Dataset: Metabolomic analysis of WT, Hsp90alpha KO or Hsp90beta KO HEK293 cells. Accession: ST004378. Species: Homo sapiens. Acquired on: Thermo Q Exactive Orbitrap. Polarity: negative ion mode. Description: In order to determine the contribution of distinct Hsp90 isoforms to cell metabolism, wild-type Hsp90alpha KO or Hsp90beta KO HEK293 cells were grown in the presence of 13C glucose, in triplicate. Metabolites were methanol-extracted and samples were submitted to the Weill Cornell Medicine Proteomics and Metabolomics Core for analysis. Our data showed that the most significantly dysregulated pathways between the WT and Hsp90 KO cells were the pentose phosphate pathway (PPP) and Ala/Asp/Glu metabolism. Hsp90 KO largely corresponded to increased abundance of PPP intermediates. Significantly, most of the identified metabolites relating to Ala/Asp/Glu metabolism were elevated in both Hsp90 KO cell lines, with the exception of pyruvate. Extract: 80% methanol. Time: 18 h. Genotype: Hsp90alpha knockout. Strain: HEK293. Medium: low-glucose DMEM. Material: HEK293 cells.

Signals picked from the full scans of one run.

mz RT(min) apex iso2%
248.000 8.09 4.5e4 -
114.023 8.09 3.3e4 -
272.045 8.11 2.6e5 -
311.110 8.11 6.6e4 -
409.090 8.11 5.9e4 -
313.125 8.11 5.7e4 -
184.073 8.11 4.6e4 -
235.039 8.11 4.0e4 -
175.061 8.11 3.4e4 -
129.019 8.13 2.2e5 -
187.038 8.13 2.1e5 -
219.977 8.13 7.0e4 -
189.035 8.13 6.4e4 -
216.099 8.13 5.5e4 -
119.030 8.13 5.1e4 -
138.056 8.13 3.5e4 -
156.078 8.15 2.6e5 -
217.083 8.15 2.1e5 -
154.071 8.15 1.1e5 -
115.053 8.15 8.0e4 -
374.044 8.15 6.3e4 -
196.073 8.15 5.4e4 -
150.017 8.17 3.1e5 -
146.966 8.17 2.9e5 -
292.041 8.17 2.5e5 -
147.030 8.17 2.2e5 -
368.027 8.17 1.2e5 -
232.020 8.17 9.9e4 -
261.980 8.17 8.6e4 -
267.997 8.17 6.5e4 -
288.999 8.17 5.9e4 -
212.018 8.17 5.7e4 -
130.060 8.17 5.6e4 -
423.069 8.17 5.2e4 -
314.023 8.17 5.2e4 -
325.089 8.17 4.7e4 -
295.016 8.17 4.0e4 -
225.062 8.17 3.3e4 -
183.066 8.17 3.2e4 -
211.082 8.20 2.8e5 -
437.049 8.20 1.3e5 -
301.041 8.20 1.2e5 -
240.049 8.20 7.4e4 -
285.120 8.20 6.6e4 -
443.065 8.20 6.3e4 -
341.066 8.20 5.5e4 -
188.093 8.20 4.5e4 -
131.044 8.20 4.2e4 -
243.059 8.20 3.4e4 -
280.104 8.22 4.1e5 9
247.994 8.22 1.8e5 -
116.068 8.22 1.1e5 -
152.002 8.22 9.2e4 -
267.096 8.22 5.7e4 -
147.066 8.22 5.6e4 -
141.949 8.22 4.7e4 -
339.015 8.22 4.7e4 -
155.035 8.22 4.7e4 -
90.011 8.22 3.5e4 -
361.063 8.24 2.8e5 -
364.037 8.24 1.7e5 -
337.018 8.24 1.5e5 -
358.020 8.24 9.7e4 -
199.683 8.24 4.9e4 -
421.071 8.24 4.7e4 -
128.042 8.26 2.3e5 -
339.068 8.26 1.9e5 -
128.028 8.26 1.8e5 -
339.123 8.26 1.2e5 -
164.012 8.26 1.2e5 -
726.125 8.26 1.2e5 -
446.058 8.26 1.0e5 -
490.092 8.26 8.0e4 -
488.042 8.26 7.4e4 -
237.091 8.26 6.3e4 -
509.044 8.26 6.0e4 -
302.050 8.26 5.3e4 -
657.099 8.26 5.1e4 -
295.025 8.26 4.5e4 -
135.020 8.26 4.2e4 -
295.033 8.28 2.5e5 -
147.030 8.28 2.4e5 -
227.960 8.28 2.3e5 -
122.025 8.28 1.6e5 -
89.027 8.28 1.1e5 -
139.051 8.28 1.1e5 -
220.093 8.28 1.1e5 -
559.116 8.28 1.0e5 -
331.000 8.28 7.4e4 -
515.061 8.28 6.0e4 -
171.981 8.28 6.0e4 -
732.141 8.28 6.0e4 -
119.039 8.28 5.8e4 -
191.031 8.28 5.0e4 -
313.912 8.28 3.8e4 -
283.114 8.28 3.7e4 -
393.002 8.28 3.7e4 -
183.102 8.28 3.4e4 -
129.032 8.30 3.8e5 -
575.094 8.30 3.0e5 -
408.090 8.30 2.4e5 18
581.111 8.30 2.4e5 -
166.009 8.30 6.1e4 -
877.157 8.30 5.9e4 -
132.048 8.30 3.6e4 -
134.036 8.30 3.3e4 -
270.047 8.32 1.5e5 -
512.087 8.32 6.5e4 -
130.014 8.32 6.1e4 -
122.033 8.32 4.7e4 -
435.168 8.32 4.0e4 -
506.070 8.34 1.7e5 -
176.056 8.34 1.0e5 -
128.026 8.34 9.1e4 -
128.046 8.34 8.4e4 -
127.999 8.34 5.0e4 -
338.097 8.34 4.9e4 -
362.066 8.34 4.2e4 -
208.028 8.36 6.6e4 -
128.055 8.36 5.8e4 -
287.028 8.36 5.3e4 -
139.017 8.36 3.9e4 -
144.111 8.36 3.4e4 -
448.095 8.38 2.3e5 -
226.012 8.38 1.5e5 -
442.078 8.38 1.1e5 -
278.124 8.38 9.0e4 -
275.088 8.38 9.0e4 -
226.003 8.38 8.4e4 -
599.122 8.38 7.1e4 -
399.018 8.38 7.0e4 -
373.056 8.38 6.8e4 -
593.105 8.38 6.1e4 -
426.100 8.38 5.4e4 -
84.045 8.38 3.6e4 -
253.050 8.38 3.4e4 -
130.035 8.38 3.3e4 -
155.010 8.40 1.7e5 -
130.060 8.40 5.4e4 -
313.044 8.40 4.4e4 -
92.037 8.40 4.2e4 -
113.163 8.40 4.1e4 -
211.061 8.40 3.9e4 -
196.022 8.42 5.6e4 -
352.050 8.42 5.0e4 -
245.971 8.42 4.5e4 -
379.073 8.42 4.2e4 -
103.031 8.42 3.8e4 -
355.029 8.42 3.6e4 -
266.004 8.42 3.5e4 -
82.030 8.42 3.3e4 -
418.183 8.44 8.3e4 -
169.051 8.44 4.4e4 -
131.010 8.44 3.5e4 -
239.067 8.44 3.4e4 -
155.002 8.46 2.9e5 -
122.025 8.46 1.4e5 -
316.116 8.46 1.4e5 -
232.020 8.46 9.0e4 -
310.096 8.46 8.5e4 -
440.165 8.46 8.3e4 -
187.109 8.46 6.7e4 -
134.895 8.46 5.0e4 -
331.058 8.46 4.6e4 -
267.997 8.46 4.4e4 -
119.025 8.46 3.2e4 -
181.009 8.48 3.9e4 -
374.044 8.48 3.2e4 -
173.057 8.50 9.1e4 -
482.115 8.50 5.4e4 -
199.134 8.50 3.3e4 -
180.034 8.53 2.9e5 -
338.109 8.53 9.5e4 -
206.103 8.53 8.4e4 -
371.143 8.53 6.5e4 -
198.071 8.53 3.9e4 -
302.122 8.55 9.3e4 -
307.151 8.55 8.9e4 -
223.093 8.55 8.0e4 -
245.043 8.55 6.0e4 -
196.074 8.57 1.4e5 -
413.094 8.57 7.7e4 -
492.196 8.57 7.0e4 -
209.067 8.57 3.9e4 -
470.214 8.57 3.6e4 -
407.077 8.59 5.6e4 -
84.991 8.59 5.6e4 -
399.130 8.59 4.7e4 -
119.040 8.59 4.3e4 -
143.991 8.59 4.1e4 -
360.097 8.59 3.7e4 -
489.079 8.59 3.4e4 -
165.075 8.59 3.3e4 -
341.172 8.61 3.7e5 -
263.097 8.61 2.5e5 -
281.108 8.61 2.3e5 -
412.209 8.61 2.0e5 -
314.119 8.61 1.6e5 -
423.175 8.61 9.5e4 -
185.057 8.61 8.3e4 -
291.156 8.61 7.7e4 -
356.120 8.61 6.2e4 -
198.090 8.61 5.8e4 -
204.124 8.61 5.1e4 -
219.098 8.61 4.3e4 -
367.105 8.61 4.0e4 -
161.045 8.63 2.4e5 -
346.162 8.63 1.3e5 -
208.119 8.63 8.0e4 -
312.141 8.63 5.4e4 -
425.191 8.63 5.2e4 -
378.188 8.63 5.2e4 -
365.169 8.63 4.1e4 -
167.010 8.63 3.7e4 -
294.131 8.63 3.7e4 -
248.072 8.63 3.4e4 -
319.143 8.65 2.5e5 33
71.014 8.65 1.3e5 -
325.177 8.65 8.0e4 -
143.021 8.65 6.0e4 -
180.087 8.65 5.3e4 -
396.198 8.65 5.0e4 -
546.243 8.65 4.7e4 -
206.057 8.65 3.1e4 -
242.052 8.67 2.1e5 -
146.039 8.67 1.4e5 -
430.219 8.67 1.3e5 -
544.227 8.67 6.3e4 -
248.054 8.67 6.0e4 -
366.150 8.67 5.5e4 -
667.301 8.67 5.5e4 -
522.245 8.67 5.2e4 -
528.129 8.67 3.7e4 -
101.036 8.67 3.6e4 -
184.073 8.67 3.5e4 -
185.076 8.69 1.7e5 -
221.053 8.69 1.5e5 -
361.142 8.69 1.4e5 -
202.048 8.69 8.8e4 -
149.045 8.69 7.4e4 -
223.050 8.69 6.3e4 -
441.081 8.69 5.8e4 -
119.031 8.69 5.0e4 -
225.055 8.69 5.0e4 -
276.054 8.69 4.8e4 -
167.066 8.69 3.9e4 -
126.936 8.69 3.8e4 -
246.057 8.69 3.6e4 -
148.041 8.69 3.5e4 -
146.036 8.69 3.3e4 -
119.050 8.69 3.2e4 -
338.056 8.71 3.4e5 -
238.025 8.71 3.1e5 -
265.044 8.71 2.4e5 -
405.104 8.71 1.9e5 -
332.129 8.71 1.8e5 -
163.040 8.71 1.5e5 -
240.022 8.71 1.1e5 -
459.109 8.71 1.1e5 -
399.096 8.71 1.1e5 -
216.043 8.71 8.2e4 -
156.912 8.71 8.1e4 -
300.025 8.71 7.5e4 -
580.163 8.71 6.6e4 -
201.113 8.71 5.3e4 -
534.146 8.71 5.3e4 -
158.910 8.71 3.8e4 -
337.045 8.71 3.5e4 -
382.112 8.71 3.3e4 -
203.067 8.73 2.0e5 -
322.078 8.73 1.4e5 -
284.144 8.73 1.1e5 -
586.181 8.73 1.0e5 -
391.154 8.73 8.0e4 -
116.043 8.73 6.1e4 -
124.991 8.73 6.0e4 -
443.131 8.73 5.8e4 -
256.094 8.73 5.3e4 -
541.111 8.73 4.4e4 -
500.126 8.73 4.3e4 -
564.186 8.73 3.9e4 -
199.098 8.73 3.5e4 -
229.003 8.73 3.3e4 -
178.051 8.73 3.2e4 -
180.130 8.73 3.2e4 -
293.099 8.75 2.8e5 -
180.060 8.75 2.5e5 -
144.030 8.75 2.0e5 -
546.140 8.75 5.4e4 -
244.023 8.75 5.3e4 -
84.045 8.75 4.8e4 -
155.035 8.75 3.5e4 -
365.075 8.75 3.5e4 -
244.985 8.75 3.1e4 -
392.168 8.77 1.4e5 -
171.078 8.77 1.2e5 -
147.043 8.77 1.1e5 -
104.035 8.77 1.1e5 -
552.157 8.77 8.5e4 -
278.043 8.77 7.9e4 -
518.136 8.77 5.7e4 -
407.060 8.77 5.5e4 -
409.110 8.77 4.8e4 -
205.074 8.77 4.5e4 -
404.081 8.77 4.4e4 -
70.030 8.77 4.4e4 -
120.829 8.77 4.0e4 -
258.052 8.77 3.1e4 -
277.033 8.77 3.1e4 -
150.019 8.77 3.1e4 -
204.004 8.79 3.6e5 -
304.035 8.79 2.2e5 -
431.105 8.79 1.2e5 -
206.001 8.79 1.1e5 -
425.088 8.79 1.0e5 -
284.051 8.79 9.1e4 -
266.005 8.79 6.1e4 -
140.047 8.79 5.7e4 -
278.035 8.79 5.4e4 -
119.031 8.79 5.0e4 -
288.057 8.79 5.0e4 -
507.091 8.79 4.8e4 -
153.017 8.79 4.6e4 -
391.067 8.79 4.5e4 -
345.076 8.79 4.4e4 -
225.062 8.79 4.2e4 -
314.011 8.79 3.6e4 -
397.084 8.79 3.2e4 -
218.006 8.81 1.4e5 -
168.027 8.81 6.9e4 -
261.059 8.83 6.6e4 -
140.072 8.83 3.5e4 -
139.017 8.83 3.4e4 -
344.073 8.85 2.1e5 -
310.052 8.85 8.9e4 -
386.038 8.85 8.0e4 -
250.031 8.85 5.2e4 -
320.028 8.85 4.5e4 -
502.061 8.85 3.3e4 -
420.059 8.87 1.2e5 -
426.076 8.87 3.5e4 -
174.992 8.89 2.4e5 -
304.090 8.89 5.4e4 -
366.054 8.89 5.0e4 -
132.067 8.89 4.3e4 -
215.067 8.89 3.6e4 -
284.990 8.89 3.3e4 -
334.145 8.92 4.0e4 -
242.115 8.92 3.1e4 -
189.040 8.94 1.2e5 -
203.023 8.94 1.1e5 -
187.010 8.94 3.9e4 -
168.078 8.96 1.3e5 -
328.125 8.96 1.3e5 -
220.996 8.96 6.3e4 -
178.978 8.96 3.4e4 -
326.072 8.96 3.2e4 -
360.093 8.98 5.8e4 -
374.992 8.98 5.6e4 -
256.996 8.98 5.6e4 -
359.015 8.98 4.8e4 -
193.013 8.98 4.3e4 -
259.059 8.98 3.8e4 -
155.046 9.00 3.4e5 -
102.056 9.00 2.7e5 -
186.113 9.00 1.2e5 -
214.996 9.00 1.0e5 -
114.031 9.00 8.6e4 -
315.026 9.00 5.3e4 -
97.004 9.00 4.2e4 -
299.006 9.02 3.9e5 -
239.040 9.02 3.3e5 -
173.093 9.02 2.3e5 -
321.043 9.02 1.3e5 -
130.061 9.02 6.5e4 -
201.088 9.02 5.9e4 -
176.981 9.02 5.3e4 -
242.014 9.02 4.4e4 -
397.029 9.02 4.4e4 -
233.078 9.02 3.6e4 -
216.992 9.02 3.3e4 -
158.034 9.02 3.3e4 -
230.103 9.04 2.7e5 -
225.066 9.04 1.8e5 -
253.093 9.04 7.5e4 -
250.087 9.04 7.4e4 -
313.114 9.04 6.7e4 -
310.114 9.04 5.2e4 -
255.096 9.04 4.6e4 -
296.998 9.04 4.4e4 -
247.113 9.04 4.2e4 -
141.011 9.04 4.1e4 -
289.070 9.04 3.8e4 -
222.065 9.04 3.3e4 -
362.146 9.07 3.6e4 -
279.098 9.07 3.6e4 -
376.118 9.07 3.6e4 -
192.958 9.09 1.6e5 -
186.089 9.09 7.2e4 -
194.956 9.09 4.8e4 -
